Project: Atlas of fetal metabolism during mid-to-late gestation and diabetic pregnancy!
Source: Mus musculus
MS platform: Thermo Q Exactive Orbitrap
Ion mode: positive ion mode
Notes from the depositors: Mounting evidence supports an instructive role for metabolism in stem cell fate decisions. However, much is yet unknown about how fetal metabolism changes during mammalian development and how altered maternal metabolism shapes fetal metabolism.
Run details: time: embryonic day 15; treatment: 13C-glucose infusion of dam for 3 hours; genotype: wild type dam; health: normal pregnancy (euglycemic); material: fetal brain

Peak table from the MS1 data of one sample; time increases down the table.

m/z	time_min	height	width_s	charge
245.0188	16.77	5.9e3	150	-
354.0340	16.77	4.7e3	55	-
177.1115	16.77	4.3e3	80	-
189.1478	16.77	4.1e3	17	-
143.0697	16.83	4.7e3	65	-
213.1225	16.83	4.3e3	38	-
212.1269	16.89	6.2e4	97	-
450.0081	16.89	6.1e3	178	-
143.0391	16.94	1.5e5	272	-
321.9113	16.94	6.2e3	104	-
203.9928	16.94	5.6e3	150	-
297.9587	17.00	3.5e4	231	-
162.0699	17.00	1.3e4	230	-
437.8967	17.00	6.8e3	199	-
198.0963	17.00	5.2e3	124	-
199.9951	17.06	1.3e4	199	-
157.0279	17.06	1.2e4	336	-
156.0021	17.06	7.6e3	171	-
219.9701	17.06	5.0e3	24	-
299.3041	17.06	4.8e3	31	-
115.0945	17.06	4.1e3	41	-
212.0624	17.11	4.7e4	24	-
90.1109	17.11	8.8e3	271	-
102.0129	17.11	7.5e3	247	-
222.9646	17.11	5.7e3	28	-
187.1321	17.11	4.9e3	107	-
161.0495	17.11	4.8e3	125	-
232.1169	17.11	4.8e3	76	-
173.0163	17.17	1.8e4	202	-
128.0815	17.17	5.1e3	76	-
212.1781	17.23	3.5e4	34	-
212.0134	17.23	2.9e4	21	-
212.0510	17.23	1.7e4	34	-
274.9426	17.23	1.7e4	202	-
212.1396	17.23	9.1e3	17	-
356.0041	17.23	7.0e3	283	-
220.9185	17.23	5.2e3	42	-
141.0653	17.23	4.5e3	31	-
245.1486	17.23	3.8e3	14	-
197.1528	17.23	3.7e3	41	-
212.0775	17.29	1.2e4	55	-
257.1515	17.29	1.1e4	48	-
215.9726	17.29	1.0e4	181	-
223.9852	17.29	5.3e3	175	-
156.9900	17.29	5.0e3	55	-
103.0866	17.29	4.7e3	31	-
198.0160	17.29	4.7e3	108	-
462.8807	17.29	4.0e3	24	-
418.8911	17.34	2.2e4	217	-
438.8381	17.34	6.5e3	206	-
161.9981	17.34	6.0e3	132	-
536.8607	17.34	5.6e3	45	-
374.9015	17.41	2.6e4	220	1
178.9679	17.41	1.0e4	111	-
359.9204	17.41	9.5e3	178	-
261.9447	17.41	6.1e3	203	-
118.0905	17.41	4.6e3	65	-
212.1252	17.46	4.1e4	20	-
212.0745	17.46	1.5e4	35	-
458.8837	17.46	6.9e3	76	-
159.1011	17.46	4.8e3	45	-
299.9547	17.46	4.3e3	41	-
222.9454	17.52	7.5e3	192	-
122.9696	17.52	5.6e3	259	-
207.1236	17.52	4.2e3	35	-
258.9274	17.52	4.0e3	35	-
219.9819	17.57	3.7e4	206	-
212.0716	17.57	1.8e4	49	-
126.0522	17.57	1.7e4	89	-
212.1140	17.57	1.4e4	62	-
244.9323	17.57	5.5e3	41	-
212.1762	17.63	3.9e4	34	-
195.9820	17.63	2.9e4	174	-
218.8945	17.63	9.7e3	167	-
384.9035	17.63	7.4e3	164	-
299.2566	17.63	4.4e3	86	-
120.9720	17.69	4.5e4	303	1
422.8623	17.69	1.4e4	69	-
187.9441	17.69	1.1e4	55	-
198.9610	17.69	7.7e3	82	-
284.8660	17.69	5.0e3	28	-
100.0393	17.69	4.9e3	34	-
140.9585	17.69	4.7e3	45	-
88.0580	17.69	4.5e3	45	-
112.0756	17.69	4.3e3	14	-
116.1068	17.69	3.7e3	58	-
162.9284	17.75	3.6e4	251	-
164.9294	17.75	3.4e4	58	-
296.9246	17.75	3.1e4	145	-
340.9140	17.75	2.1e4	132	-
136.9493	17.75	2.0e4	107	-
196.9661	17.75	1.1e4	156	-
278.9266	17.75	6.4e3	52	-
266.9134	17.75	5.9e3	31	-
146.9250	17.75	5.7e3	34	-
95.0397	17.75	5.7e3	121	-
244.9015	17.75	5.1e3	24	-
240.9176	17.75	5.0e3	55	-
255.2306	17.75	3.9e3	24	-
203.9550	17.81	3.5e4	296	-
406.8855	17.81	1.9e4	48	-
188.9408	17.81	1.4e4	51	-
262.9370	17.81	1.3e4	48	-
524.8548	17.81	8.2e3	45	-
280.9101	17.81	7.2e3	37	-
215.0755	17.81	6.9e3	293	-
462.8558	17.81	6.6e3	51	-
260.9108	17.81	6.1e3	72	-
200.9500	17.81	5.2e3	48	-
188.0264	17.81	5.1e3	21	-
251.0533	17.81	4.3e3	24	-
186.9433	17.86	8.6e4	55	-
202.9209	17.86	8.5e4	51	-
256.0577	17.86	3.7e4	337	-
218.9477	17.86	3.1e4	65	-
362.8959	17.86	2.1e4	45	-
296.0499	17.86	1.7e4	58	-
212.0526	17.86	1.1e4	72	-
306.9270	17.86	1.0e4	48	-
528.8267	17.86	8.6e3	34	-
240.9293	17.86	4.8e3	14	-
150.0261	17.86	4.0e3	69	-
226.9354	17.92	6.8e4	41	1
268.8920	17.92	5.3e4	38	-
159.1679	17.92	2.2e4	69	-
362.0213	17.92	1.6e4	34	-
186.9111	17.92	1.4e4	48	-
340.0396	17.92	1.3e4	48	-
328.9085	17.92	1.1e4	38	-
284.9188	17.92	1.1e4	41	-
264.9323	17.92	8.9e3	38	-
450.8488	17.92	8.7e3	17	-
204.9219	17.92	8.5e3	27	-
384.8779	17.92	8.0e3	21	-
424.0214	17.92	7.4e3	31	-
490.8675	17.92	7.3e3	27	-
168.0431	17.92	7.0e3	243	-
298.9206	17.92	6.5e3	68	-
352.8739	17.92	5.6e3	17	-
292.9067	17.98	4.8e4	30	1
206.9425	17.98	4.2e4	51	-
212.0134	17.98	3.3e4	20	-
358.8782	17.98	3.1e4	23	-
180.9632	17.98	2.8e4	54	-
308.8843	17.98	2.8e4	27	-
250.9319	17.98	2.4e4	54	-
226.9033	17.98	1.5e4	30	-
402.0139	17.98	1.0e4	27	-
306.9007	17.98	8.7e3	24	-
542.8540	17.98	5.8e3	13	-
144.1378	17.98	5.8e3	209	-
138.0545	17.98	4.5e3	45	-
484.8930	18.03	4.6e4	37	-
312.9057	18.03	2.5e4	23	-
398.8707	18.03	2.4e4	27	-
464.8422	18.03	2.1e4	23	-
374.8554	18.03	2.1e4	23	-
356.8956	18.03	1.7e4	27	-
530.8120	18.03	1.5e4	17	-
286.9270	18.03	1.5e4	27	-
414.8476	18.03	1.3e4	27	-
546.7905	18.03	1.0e4	17	-
266.8957	18.03	9.9e3	24	-
570.8062	18.03	8.8e3	27	-
212.1381	18.03	8.6e3	27	-
480.8184	18.03	7.1e3	17	-
378.8774	18.09	2.0e4	30	-
444.8490	18.09	1.2e4	34	-
440.8750	18.09	7.4e3	85	-
212.0733	18.14	1.1e4	24	-
506.8490	18.14	7.6e3	23	-
590.8306	18.14	5.9e3	13	-
89.1075	18.20	1.8e5	320	-
486.8624	18.20	9.1e4	34	1
424.8623	18.20	7.7e4	34	-
674.8353	18.20	5.5e4	24	1
614.8091	18.20	2.2e4	31	-
559.8535	18.20	1.8e4	24	-
782.7721	18.20	1.5e4	27	-
946.7917	18.20	1.4e4	27	-
405.1976	18.20	1.4e4	86	-
623.8251	18.20	1.0e4	13	-
581.8341	18.20	8.5e3	20	-
633.3463	18.20	8.1e3	17	-
128.9468	18.20	7.1e3	27	-
153.0904	18.20	6.7e3	293	-
770.3095	18.20	6.5e3	13	-
969.2743	18.20	6.5e3	13	-
604.8057	18.20	6.5e3	13	-
342.1683	18.20	6.4e3	169	-
234.0712	18.20	5.3e3	20	-
632.8444	18.25	1.2e5	27	1
548.8625	18.25	1.0e5	34	1
570.8443	18.25	7.0e4	27	-
663.8443	18.25	4.5e4	27	-
968.7730	18.25	4.3e4	27	-
738.8081	18.25	4.1e4	27	-
621.8535	18.25	4.0e4	27	-
590.8533	18.25	3.5e4	27	-
769.8079	18.25	3.4e4	24	-
853.7902	18.25	3.3e4	20	-
926.7819	18.25	3.0e4	20	-
601.8444	18.25	3.0e4	20	-
811.7992	18.25	2.9e4	24	-
906.7727	18.25	2.7e4	27	-
128.9365	18.25	2.3e4	31	-
212.0324	18.25	2.2e4	86	-
696.8177	18.25	2.0e4	20	-
873.8001	18.25	1.9e4	20	-
864.7804	18.25	1.8e4	20	-
780.7983	18.25	1.6e4	20	-
128.9472	18.25	1.4e4	21	-
948.7619	18.25	1.3e4	17	-
665.8163	18.25	1.2e4	20	-
675.3369	18.25	1.2e4	20	2
168.9209	18.25	1.2e4	34	-
717.3278	18.25	1.2e4	17	2
528.8533	18.25	1.0e4	13	-
791.7893	18.25	1.0e4	17	-
664.3462	18.25	9.6e3	20	-
885.2929	18.25	9.3e3	17	2
875.7717	18.25	9.3e3	17	-
686.3273	18.25	8.7e3	13	-
706.3365	18.25	8.6e3	20	2
720.7727	18.25	8.2e3	20	-
592.7991	18.25	8.2e3	17	-
917.7626	18.25	8.0e3	17	-
938.2750	18.25	8.0e3	13	-
749.7972	18.25	7.6e3	13	-
658.7710	18.25	6.9e3	20	-
142.1222	18.25	6.5e3	327	-
622.3553	18.25	6.3e3	17	-
151.0860	18.25	5.0e3	51	-
380.8984	18.31	1.8e5	34	1
526.8807	18.31	1.5e5	34	1
340.8802	18.31	1.5e5	34	-
402.8804	18.31	1.2e5	34	-
358.9166	18.31	1.2e5	34	-
716.8263	18.31	1.1e5	27	1
800.8084	18.31	9.0e4	27	1
464.8805	18.31	7.5e4	34	-
380.8727	18.31	7.5e4	34	-
884.7906	18.31	7.4e4	24	1
446.8440	18.31	7.0e4	31	-
252.9271	18.31	6.9e4	31	-
654.8262	18.31	6.4e4	27	1
610.8625	18.31	6.3e4	34	1
694.8444	18.31	5.7e4	27	-
758.8173	18.31	5.1e4	24	1
842.7996	18.31	4.3e4	24	-
676.8078	18.31	4.3e4	27	-
705.8352	18.31	4.2e4	24	1
442.8987	18.31	4.1e4	34	-
142.0050	18.31	3.8e4	75	-
727.8171	18.31	3.7e4	24	-
778.8264	18.31	3.5e4	27	-
822.7900	18.31	3.5e4	24	-
685.8262	18.31	3.5e4	24	-
508.8444	18.31	3.4e4	31	-
643.8353	18.31	3.4e4	24	-
747.8264	18.31	3.3e4	24	-
208.9377	18.31	3.2e4	34	-
592.8256	18.31	3.1e4	31	-
105.0423	18.31	2.9e4	31	-
552.8080	18.31	2.7e4	34	-
698.7903	18.31	2.5e4	31	-
789.8174	18.31	2.5e4	24	-
895.7812	18.31	2.4e4	20	-
128.9138	18.31	2.4e4	14	-
486.8364	18.31	2.3e4	27	-
228.9500	18.31	2.2e4	72	-
831.8087	18.31	2.1e4	20	-
128.9579	18.31	2.1e4	24	-
937.7725	18.31	2.0e4	20	-
579.8626	18.31	1.9e4	27	-
216.0655	18.31	1.8e4	65	-
862.8093	18.31	1.8e4	27	-
530.8281	18.31	1.7e4	27	-
358.8910	18.31	1.7e4	24	-
979.7642	18.31	1.7e4	20	-
990.7547	18.31	1.6e4	20	-
612.8350	18.31	1.5e4	20	-
143.9842	18.31	1.5e4	31	-
760.7896	18.31	1.5e4	27	-
257.0982	18.31	1.5e4	34	-
801.3097	18.31	1.4e4	17	2
166.9743	18.31	1.4e4	96	-
636.7903	18.31	1.4e4	24	-
915.7913	18.31	1.3e4	20	-
759.3191	18.31	1.2e4	20	2
843.3008	18.31	1.2e4	13	-
928.7542	18.31	1.2e4	20	-
844.7719	18.31	1.1e4	17	-
168.9528	18.31	1.0e4	17	-
957.7828	18.31	9.7e3	17	-
165.0114	18.31	9.6e3	31	-
517.8628	18.31	9.0e3	17	-
104.0083	18.31	8.4e3	14	-
748.3278	18.31	8.3e3	17	-
804.7539	18.31	8.3e3	17	-
280.2620	18.31	8.0e3	69	-
462.1439	18.31	5.6e3	72	-
180.1011	18.31	4.8e3	24	-
274.9347	18.37	1.8e5	27	1
212.9348	18.37	7.8e4	24	-
140.9709	18.37	6.1e4	72	-
72.0812	18.37	4.5e4	285	-
147.9975	18.37	2.1e4	24	-
184.9606	18.37	1.6e4	72	-
118.0054	18.37	8.3e3	65	-
682.8220	18.43	2.2e4	14	-
766.8042	18.43	2.0e4	14	-
128.9483	18.43	1.9e4	24	-
850.7867	18.43	1.9e4	10	-
724.8127	18.43	1.8e4	14	-
640.8312	18.43	1.6e4	17	-
713.8224	18.43	1.5e4	10	-
808.7945	18.43	1.5e4	14	-
693.8127	18.43	1.4e4	10	-
777.7944	18.43	1.3e4	20	-
671.8307	18.43	1.2e4	14	-
651.8217	18.43	1.2e4	24	-
598.8399	18.43	1.2e4	14	-
168.9376	18.43	1.2e4	27	-
169.0042	18.43	1.2e4	31	-
861.7770	18.43	1.2e4	17	-
934.7680	18.43	8.5e3	14	-
903.7664	18.43	7.8e3	24	-
648.8182	18.49	3.6e4	14	-
564.8362	18.49	3.0e4	14	-
732.7997	18.49	3.0e4	14	-
502.8362	18.49	2.1e4	14	-
626.8362	18.49	1.7e4	14	-
710.8173	18.49	1.5e4	14	-
586.8178	18.49	1.5e4	14	-
115.0752	18.49	6.3e3	194	-
250.8904	18.54	1.7e5	17	-
312.8903	18.54	9.8e4	14	-
290.8827	18.54	8.2e4	14	-
334.8722	18.54	8.0e4	17	-
542.8545	18.54	5.1e4	17	-
396.8723	18.54	4.9e4	17	-
356.8540	18.54	4.2e4	17	-
186.9172	18.54	3.1e4	17	-
418.8544	18.54	2.6e4	17	-
374.8904	18.54	2.6e4	17	-
480.8544	18.54	2.4e4	14	-
396.8463	18.54	2.3e4	14	-
268.9008	18.54	1.8e4	21	-
84.9115	18.54	1.7e4	27	-
224.9114	18.54	1.5e4	17	-
144.9733	18.54	1.3e4	21	-
252.8886	18.54	1.1e4	14	-
350.8461	18.60	5.6e4	14	-
306.8565	18.60	4.9e4	17	-
290.9086	18.60	4.1e4	17	-
558.8283	18.60	4.1e4	14	-
412.8461	18.60	3.6e4	14	-
228.9088	18.60	3.4e4	21	-
372.8279	18.60	2.9e4	14	-
222.9162	18.60	1.3e4	14	-
228.0056	18.60	8.9e3	21	-
112.9796	18.60	8.4e3	17	-
266.8643	18.65	1.4e5	17	-
328.8643	18.65	6.9e4	17	-
366.8200	18.65	4.3e4	17	-
322.8305	18.65	4.0e4	24	-
574.8022	18.65	3.5e4	14	-
428.8201	18.65	3.3e4	17	-
156.9448	18.65	2.7e4	30	-
268.8623	18.65	1.8e4	17	-
390.8642	18.65	1.7e4	14	-
144.9456	18.65	1.7e4	24	-
136.9457	18.65	9.4e3	23	-
202.8911	18.71	5.4e4	31	-
306.8825	18.71	4.6e4	31	-
590.7764	18.71	3.5e4	17	-
628.7319	18.71	2.8e4	17	-
728.6868	18.71	2.3e4	24	-
272.0316	18.71	2.0e4	34	-
528.7759	18.71	1.6e4	20	-
690.7309	18.71	1.5e4	14	-
404.7756	18.71	1.5e4	14	-
828.6424	18.71	1.4e4	20	-
592.7742	18.71	1.1e4	20	-
284.8748	18.71	8.7e3	23	-
308.8804	18.71	7.3e3	20	-
78.9637	18.71	7.1e3	20	-
282.8381	18.77	1.6e5	31	-
344.8381	18.77	8.8e4	27	-
382.7939	18.77	4.6e4	31	-
80.9541	18.77	4.4e4	41	-
244.8824	18.77	4.2e4	31	-
160.9226	18.77	2.9e4	27	-
506.7942	18.77	2.9e4	27	-
544.7501	18.77	2.6e4	27	-
406.8384	18.77	2.4e4	27	-
706.7049	18.77	1.9e4	31	-
94.9258	18.77	1.4e4	24	-
384.7917	18.77	1.1e4	27	-
